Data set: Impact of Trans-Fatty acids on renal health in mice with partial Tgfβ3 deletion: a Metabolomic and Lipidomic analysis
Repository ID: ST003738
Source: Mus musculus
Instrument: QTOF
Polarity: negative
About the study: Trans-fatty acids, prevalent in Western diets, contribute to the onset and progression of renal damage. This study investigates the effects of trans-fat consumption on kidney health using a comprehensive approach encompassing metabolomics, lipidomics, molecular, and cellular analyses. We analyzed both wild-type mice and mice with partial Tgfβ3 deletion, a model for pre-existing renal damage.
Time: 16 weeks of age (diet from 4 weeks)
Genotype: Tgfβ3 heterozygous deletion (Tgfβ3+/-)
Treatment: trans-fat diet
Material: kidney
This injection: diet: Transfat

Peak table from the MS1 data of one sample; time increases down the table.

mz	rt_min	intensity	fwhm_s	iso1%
788.385	16.79	2.7e3	20	49
779.489	16.79	2.6e3	18	49
688.587	16.79	1.6e3	14	58
129.868	16.79	1.3e3	62	-
808.442	16.81	2.1e3	17	41
968.101	16.81	2.0e3	136	-
728.555	16.81	1.7e3	31	50
784.434	16.81	1.1e3	14	-
926.572	16.81	1.1e3	42	-
872.681	16.81	9.9e2	12	-
166.994	16.81	9.6e2	105	-
753.490	16.83	2.2e3	12	42
986.712	16.83	1.0e3	12	-
753.558	16.84	2.8e3	33	-
1032.719	16.84	2.3e3	12	61
800.558	16.84	1.2e3	23	-
176.952	16.84	9.5e2	20	-
789.543	16.84	8.6e2	12	-
397.227	16.86	1.3e3	312	-
830.664	16.88	1.9e3	8	67
876.677	16.88	1.9e3	10	46
145.896	16.89	9.6e2	39	-
904.615	16.93	2.3e3	17	57
218.985	16.93	9.2e2	46	-
841.616	16.94	1.6e3	59	-
890.581	16.96	1.2e3	33	-
1178.777	16.96	8.9e2	15	-
874.602	16.98	2.4e3	14	-
952.109	16.99	8.5e2	191	-
1036.157	17.01	1.5e3	176	-
969.101	17.01	1.3e3	137	-
868.607	17.01	9.4e2	30	-
1030.113	17.03	9.0e2	35	-
966.098	17.04	2.7e3	43	-
1050.150	17.04	2.6e3	194	-
875.605	17.04	1.2e3	18	-
385.981	17.06	2.4e3	297	-
970.099	17.06	9.8e2	146	-
893.085	17.08	1.1e3	117	-
844.604	17.08	1.1e3	37	-
906.586	17.08	1.0e3	11	-
256.937	17.08	9.9e2	10	-
180.916	17.09	1.1e3	196	-
1024.661	17.09	1.0e3	16	-
818.066	17.09	9.7e2	255	-
164.895	17.11	8.7e2	48	-
201.896	17.11	8.4e2	40	-
947.176	17.13	9.3e2	79	-
225.006	17.13	8.4e2	21	-
770.569	17.14	1.9e3	28	64
866.620	17.14	1.6e3	56	-
533.021	17.14	1.4e3	271	-
1026.127	17.14	1.3e3	222	-
1198.803	17.14	1.1e3	11	-
94.919	17.16	8.7e2	9	-
1040.124	17.19	2.0e3	200	-
702.544	17.19	1.5e3	18	48
137.899	17.19	8.6e2	10	-
932.598	17.21	1.2e3	45	-
835.617	17.21	1.0e3	48	-
711.496	17.21	8.8e2	11	-
142.993	17.21	8.7e2	9	-
243.890	17.23	1.1e3	167	-
741.510	17.23	8.5e2	7	-
755.489	17.24	2.8e3	13	42
775.417	17.24	1.7e3	16	-
527.446	17.24	1.3e3	23	-
176.950	17.24	1.1e3	21	-
1084.712	17.24	9.1e2	10	75
897.631	17.26	2.3e3	32	-
784.444	17.26	1.8e3	13	50
776.413	17.26	1.5e3	16	42
729.490	17.26	1.5e3	15	49
968.577	17.26	1.2e3	46	65
534.019	17.26	1.0e3	244	-
122.931	17.26	9.5e2	19	-
258.915	17.26	9.2e2	8	-
176.952	17.26	9.0e2	12	-
764.384	17.28	3.0e3	15	58
142.897	17.29	1.0e3	47	-
770.464	17.29	8.6e2	6	-
685.562	17.31	1.9e3	22	44
760.434	17.31	1.2e3	15	-
965.617	17.33	9.8e2	28	-
255.942	17.33	9.2e2	18	-
1024.173	17.33	9.2e2	141	-
131.951	17.33	8.5e2	31	-
953.110	17.34	8.3e2	33	-
882.617	17.36	2.0e3	122	-
201.896	17.36	8.3e2	24	-
723.577	17.38	1.0e3	19	-
904.616	17.39	2.1e3	19	-
161.894	17.39	1.0e3	84	-
1028.123	17.43	1.3e3	217	-
816.611	17.43	1.1e3	54	-
225.005	17.43	9.5e2	7	-
97.932	17.44	9.4e2	109	-
898.632	17.46	1.4e3	33	-
1022.180	17.46	1.2e3	197	-
858.608	17.48	1.4e3	5	-
